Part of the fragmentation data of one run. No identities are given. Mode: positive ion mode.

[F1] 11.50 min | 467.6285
mz;Rel. Int.
163.1284;121
183.0695;190
211.2639;199
227.0506;762
283.0931;121
306.1265;1000
307.1286;138
315.2777;80
333.3235;104
338.7360;79
339.3374;407
355.2363;113
363.3994;91
365.3253;146
381.3910;118
399.2399;95
408.3118;787
409.1810;478
410.1805;80
412.2999;87
425.4760;91
426.2852;87
437.3908;76
449.2699;706
450.2858;356
451.3436;713
458.9609;181
464.1620;109

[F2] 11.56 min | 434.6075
mz;Rel. Int.
134.1337;1000

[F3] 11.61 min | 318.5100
mz;Rel. Int.
95.1160;1000
118.1225;75
140.1679;104
154.1966;58
169.2106;74
175.2097;106
217.2770;100
222.8290;55
230.2038;47
236.1472;42
254.7231;126

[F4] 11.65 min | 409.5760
mz;Rel. Int.
109.0712;1000
110.0366;31
348.6563;34
378.1740;86
391.4431;138

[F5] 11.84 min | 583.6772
mz;Rel. Int.
219.2282;210
274.2813;30
311.2455;43
493.2714;42
495.3122;60
497.9037;101
498.9206;131
501.9026;48
509.2633;49
511.5442;43
520.3216;133
523.1522;159
525.5316;1000
526.3026;65
527.2701;68
547.4160;61
548.2804;50
551.6387;46
553.5248;86
565.4437;83
566.2913;107
574.9686;51

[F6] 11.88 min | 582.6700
mz;Rel. Int.
301.2494;83
311.2482;148
321.1548;62
354.0525;48
421.4860;285
465.3552;67
469.3029;75
470.4449;52
480.2128;54
497.1213;283
498.2750;160
508.1746;74
511.6035;55
519.3588;67
520.0516;83
521.7845;83
522.4339;193
523.5343;185
524.6259;760
525.4461;200
526.2853;1000
527.2574;133
539.3259;101
546.2974;76
547.5980;118
564.4224;157
565.3923;437
574.4492;103

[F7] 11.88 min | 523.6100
mz;Rel. Int.
163.1442;36
164.1498;42
205.1624;166
206.1330;197
207.1161;42
223.1891;215
224.1396;410
462.6898;155
490.6739;297
491.5835;1000

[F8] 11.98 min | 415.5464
mz;Rel. Int.
115.0627;1000

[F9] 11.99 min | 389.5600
mz;Rel. Int.
89.1100;1000
371.3505;40

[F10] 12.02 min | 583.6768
mz;Rel. Int.
175.1590;77
219.2418;389
248.2609;86
311.2882;123
333.3391;87
371.2630;160
383.3127;111
417.6543;95
422.3463;98
440.3255;64
460.3685;98
498.2663;323
499.1245;387
501.2566;77
508.3373;90
523.1878;693
523.8478;218
524.4818;248
525.6439;1000
526.2559;87
527.2231;367
538.2518;81
541.0475;141
551.5858;95
553.8313;185
565.4178;394
566.5322;419
575.9951;70

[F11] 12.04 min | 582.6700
mz;Rel. Int.
219.1558;55
281.0670;41
313.2495;69
411.0925;53
413.3390;87
424.7969;55
467.2789;53
497.2524;353
498.3123;192
501.1274;84
507.4367;47
508.4990;65
519.2806;45
522.0774;217
523.2061;176
524.8409;563
526.1823;1000
527.1901;210
538.8441;80
539.6531;46
541.4537;102
544.4872;59
546.6922;230
547.6420;103
550.6423;203
564.4738;212
565.4381;549
573.6727;62

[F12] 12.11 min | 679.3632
mz;Rel. Int.
335.3989;32
353.0890;32
396.2774;32
533.4143;54
547.4042;31
560.0909;60
587.3263;34
594.5712;205
597.2609;34
617.0765;79
619.3185;61
620.2792;65
621.2679;1000
622.0184;35
623.5709;42
635.2200;45
637.0645;31
640.9728;32
653.1728;33
661.3557;183
662.4668;815
663.2599;39
677.6622;45

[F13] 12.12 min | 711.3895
mz;Rel. Int.
625.6165;36
626.2715;39
651.2405;86
653.2479;1000
667.5657;56
675.3183;44
693.4478;47

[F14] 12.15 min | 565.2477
mz;Rel. Int.
215.1143;36
241.1678;38
271.1573;102
279.0676;52
335.1173;167
453.0876;61
509.0990;1000

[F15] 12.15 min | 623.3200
mz;Rel. Int.
147.1171;22
148.1204;14
189.1642;8
190.1675;8
223.0521;5
239.0472;8
244.9978;18
246.0015;5
295.1094;9
296.1126;9
321.0286;6
322.0316;6
377.0914;15
378.0957;18
379.0966;10
433.1546;79
434.1577;169
435.1603;116
511.1920;5
566.2517;6
567.2571;7
623.3175;1000

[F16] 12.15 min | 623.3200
mz;Rel. Int.
238.9836;47
295.1082;58
352.2132;94
353.1404;48
377.0718;79
378.0742;119
379.1390;59
433.1373;436
434.1442;1000
435.1222;670
454.0872;64
509.3180;48
510.1754;158
511.1525;181
566.2103;199
567.2117;341

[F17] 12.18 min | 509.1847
mz;Rel. Int.
223.0791;133
279.1025;84
397.0768;46
453.1325;1000

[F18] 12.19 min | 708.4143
mz;Rel. Int.
385.4566;66
408.3851;144
565.5067;51
621.3605;1000
622.3888;924
622.9991;87
649.9130;58
663.6322;81
664.8939;36
689.5906;164
690.8350;97

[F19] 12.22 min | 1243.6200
mz;Rel. Int.
621.2822;627
622.2847;1000
623.2917;609

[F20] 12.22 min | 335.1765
mz;Rel. Int.
205.1198;35
213.1447;87
215.1598;92
223.0138;252
243.1647;405
271.1726;367
277.1231;88
279.0901;1000
279.7259;33
281.1214;79
305.1055;37
335.1796;248

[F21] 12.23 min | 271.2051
mz;Rel. Int.
121.1281;64
159.0640;354
213.1776;33
215.0922;1000

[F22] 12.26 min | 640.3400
mz;Rel. Int.
353.2061;76
388.3948;143
433.4385;156
434.1726;528
509.2667;111
520.1613;42
527.5010;93
555.0835;107
583.3641;200
584.2946;660
598.3992;56
600.0170;102
623.2803;1000
624.3407;113

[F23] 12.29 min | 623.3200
mz;Rel. Int.
147.1168;16
148.1201;10
189.1625;5
215.1429;6
216.1486;5
223.0520;8
239.0473;6
244.9975;17
272.2095;10
279.1145;6
280.1183;7
281.1218;6
295.1098;7
296.1138;6
377.0885;10
378.0943;17
379.0983;13
433.1539;49
434.1573;118
435.1601;116
454.1277;7
455.1308;6
510.1904;11
511.1899;23
567.2534;12
623.3173;1000

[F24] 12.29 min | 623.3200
mz;Rel. Int.
215.1571;31
241.1922;40
242.2069;45
243.1694;35
271.1909;68
272.2235;80
273.2138;60
279.1617;30
280.0985;35
335.1805;54
336.1983;85
337.1576;77
433.1588;53
434.1735;110
435.1581;71
510.2434;161
511.2067;303
565.4607;31
566.4017;289
567.2571;1000
623.3140;921

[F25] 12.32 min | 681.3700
mz;Rel. Int.
566.1175;36
621.3323;150
622.2980;1000
625.2038;62
639.4299;91
663.0926;61
673.0521;66

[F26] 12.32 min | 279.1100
mz;Rel. Int.
149.0184;204
159.1288;36
167.1996;46
187.1247;54
193.1301;35
197.1015;41
205.0774;1000
215.1420;300
223.0759;849
225.1388;43

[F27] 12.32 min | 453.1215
mz;Rel. Int.
159.0807;51
175.0158;43
205.0416;34
223.0523;1000
241.0629;199
279.1151;92
297.1256;54
397.0609;416
453.1238;539

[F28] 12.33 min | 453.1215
mz;Rel. Int.
223.0024;283
241.0265;31
279.0747;76
396.9777;1000

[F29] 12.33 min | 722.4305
mz;Rel. Int.
102.1277;1000

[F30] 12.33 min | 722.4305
mz;Rel. Int.
309.2797;41
415.2665;35
471.0993;141
547.4844;32
621.1294;170
629.4171;55
636.8474;41
637.5046;69
641.2093;35
659.2648;199
660.3355;83
661.5121;86
662.3408;87
664.7517;49
665.4461;50
666.2766;59
676.2999;85
677.4115;34
686.3000;32
690.5301;57
705.3852;1000

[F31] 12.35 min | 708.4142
mz;Rel. Int.
380.4529;57
381.0685;45
389.9336;76
409.3016;88
425.0472;101
427.1604;90
470.3229;84
538.3614;120
621.3531;698
622.3746;1000
640.6488;57
648.5437;34
650.3102;182
652.5027;76
668.2768;502
670.1295;417
672.8004;152
689.6470;138
690.4854;279
691.4793;636
697.1603;83

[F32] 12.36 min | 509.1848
mz;Rel. Int.
223.0786;131
279.1094;80
397.0497;41
453.1176;1000

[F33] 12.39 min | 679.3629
mz;Rel. Int.
278.2915;184
323.1007;508
375.1380;285
468.3071;240
486.0708;1000
491.2082;120
513.1565;347
534.4305;844
564.1514;268
621.5290;638
660.5903;196
661.4963;360
662.5162;454

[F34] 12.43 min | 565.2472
mz;Rel. Int.
215.1480;53
241.2055;34
271.2072;101
279.1167;57
335.1128;171
453.1245;77
509.2016;1000

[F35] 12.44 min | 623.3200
mz;Rel. Int.
241.1882;34
242.2386;48
243.1846;35
271.2586;58
272.2148;80
273.2087;42
335.2285;56
336.1663;94
337.1642;80
435.1838;31
510.2044;153
511.1654;287
566.2606;248
567.2321;1000
623.3229;421

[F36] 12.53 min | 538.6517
mz;Rel. Int.
184.0742;59
238.2334;77
281.9532;78
283.1429;90
407.2679;65
421.9197;56
449.1887;73
452.9002;276
453.8040;259
458.7450;60
462.9166;61
464.5348;159
474.4136;65
476.2464;64
478.2681;552
481.2577;149
487.4929;60
492.0146;53
492.7182;154
493.8759;60
502.1774;126
505.6159;124
506.6193;68
511.8605;89
520.4366;1000
521.2017;898
528.8242;55
529.8314;52

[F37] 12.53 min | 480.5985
mz;Rel. Int.
122.0966;1000
123.1030;106
167.9940;38
180.1244;427

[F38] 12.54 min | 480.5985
mz;Rel. Int.
107.0731;38
122.0705;1000
123.1525;34
358.8254;923
462.2792;44

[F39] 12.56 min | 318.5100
mz;Rel. Int.
86.0352;48
92.1132;114
95.0611;816
111.1299;1000
127.1616;427
180.1930;60
182.2112;71
189.0654;69
192.1717;39
209.0775;51
214.1634;44
225.1354;62
230.2661;53
233.0808;157
244.8240;59
255.3125;304
258.0494;82
262.8097;42
272.1878;54
274.3185;54
276.1379;301
283.1991;43
288.0710;38
296.3151;53
300.2113;104
301.3166;52

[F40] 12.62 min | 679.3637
mz;Rel. Int.
339.1420;34
423.2832;35
467.0815;40
535.8927;32
562.9470;42
594.1608;168
594.9244;48
604.5508;31
619.1421;143
620.5487;77
621.2335;323
635.1445;85
643.2618;66
647.4968;39
654.1313;35
661.3126;379
662.4088;1000

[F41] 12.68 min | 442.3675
mz;Rel. Int.
256.9183;98
258.2299;61
288.2219;50
299.3360;56
306.2766;205
307.2829;67
309.3463;102
313.1627;532
330.2460;63
357.0564;1000
357.9669;170
367.6583;142
369.1162;756
379.1475;48
380.0320;51
382.2303;878
383.2993;232
384.3979;204
385.2195;177
386.3655;50
397.1065;49
400.1861;72
406.3659;133
411.3665;42
423.2505;102
424.3204;779
425.2301;480
433.4556;83

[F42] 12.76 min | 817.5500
mz;Rel. Int.
632.3391;56
688.3727;1000
732.4583;92
733.2218;41
743.8750;90
744.5173;404
757.3600;58
759.4902;61
781.0905;34
799.5167;94
800.5954;166

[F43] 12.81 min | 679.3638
mz;Rel. Int.
309.1899;42
391.3409;32
395.6676;44
594.2122;304
595.0905;90
597.3857;130
618.6198;72
619.5490;140
621.2943;458
622.2388;71
623.4509;33
633.4832;35
635.2006;58
640.7171;45
643.2432;75
644.2485;34
655.3092;32
661.5035;549
662.4780;1000
670.4837;36

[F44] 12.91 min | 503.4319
mz;Rel. Int.
109.9116;217
128.9552;205
133.0864;236
161.8945;205
163.1169;416
201.9475;179
205.1052;816
206.1111;1000
217.1943;179
223.1383;522
249.7808;213
252.7393;245
352.3185;174
403.9596;193

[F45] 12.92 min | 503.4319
mz;Rel. Int.
157.1116;76
206.1601;102
223.2079;369
281.0444;90
329.3734;73
342.9781;169
372.2634;72
377.2327;94
385.0759;254
415.3280;62
417.9732;322
418.9500;320
421.1901;199
427.2776;66
429.3349;164
443.3733;835
445.1340;574
447.2430;257
457.4407;71
458.8969;109
459.9637;86
467.3612;162
468.3281;69
471.4376;423
473.0120;98
478.0551;76
485.3560;650
486.3098;1000

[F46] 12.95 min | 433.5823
mz;Rel. Int.
127.1283;69
133.0716;1000
141.1034;54
149.0728;32
223.0811;85
275.0709;89
289.1027;125
320.9118;64
323.0294;40
347.9030;38
348.9595;43
358.3076;107
359.2788;213
374.1920;80
375.0258;39
376.0334;39
377.2203;151
387.4378;31
397.3529;46
402.4142;73
415.4229;354
416.2816;168
424.9744;35

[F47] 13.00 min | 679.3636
mz;Rel. Int.
493.2320;45
537.6715;41
593.9088;139
594.8170;96
597.1683;31
616.8040;33
618.8420;144
619.6447;108
621.0992;214
622.0302;61
623.2747;105
635.9365;33
641.1910;43
643.2761;70
653.1020;35
660.8332;89
661.5573;359
662.4553;1000
670.7618;35

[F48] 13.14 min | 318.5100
mz;Rel. Int.
108.1258;152
127.1219;1000
137.1002;97
179.1051;90
182.1309;136
189.1711;82
200.0752;108
203.1834;168
221.2060;94
230.2772;116
232.9904;110
234.1595;152
257.1014;77
257.9166;78
258.9797;251
259.9256;255
260.8271;248
263.1474;123
273.3165;111
281.9199;148
283.1982;165
300.1614;351
301.1539;597
309.9962;214

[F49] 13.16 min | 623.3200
mz;Rel. Int.
272.1610;43
273.2899;39
335.2185;35
510.1359;86
511.2620;175
539.0345;220
563.2740;90
565.1478;97
566.2997;285
567.2513;1000
605.1724;77
614.9711;60

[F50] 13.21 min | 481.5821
mz;Rel. Int.
120.0811;103
121.0871;812
181.1084;1000

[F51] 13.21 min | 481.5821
mz;Rel. Int.
120.1266;47
121.1039;245
181.1333;1000
449.5509;920

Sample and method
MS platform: LTQ Velos ETD
Study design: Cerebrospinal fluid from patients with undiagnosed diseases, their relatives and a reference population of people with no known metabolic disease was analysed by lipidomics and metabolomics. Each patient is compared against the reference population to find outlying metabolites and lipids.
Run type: pooled QC
Method: LC-MS/MS lipidomics, positive mode
Dataset: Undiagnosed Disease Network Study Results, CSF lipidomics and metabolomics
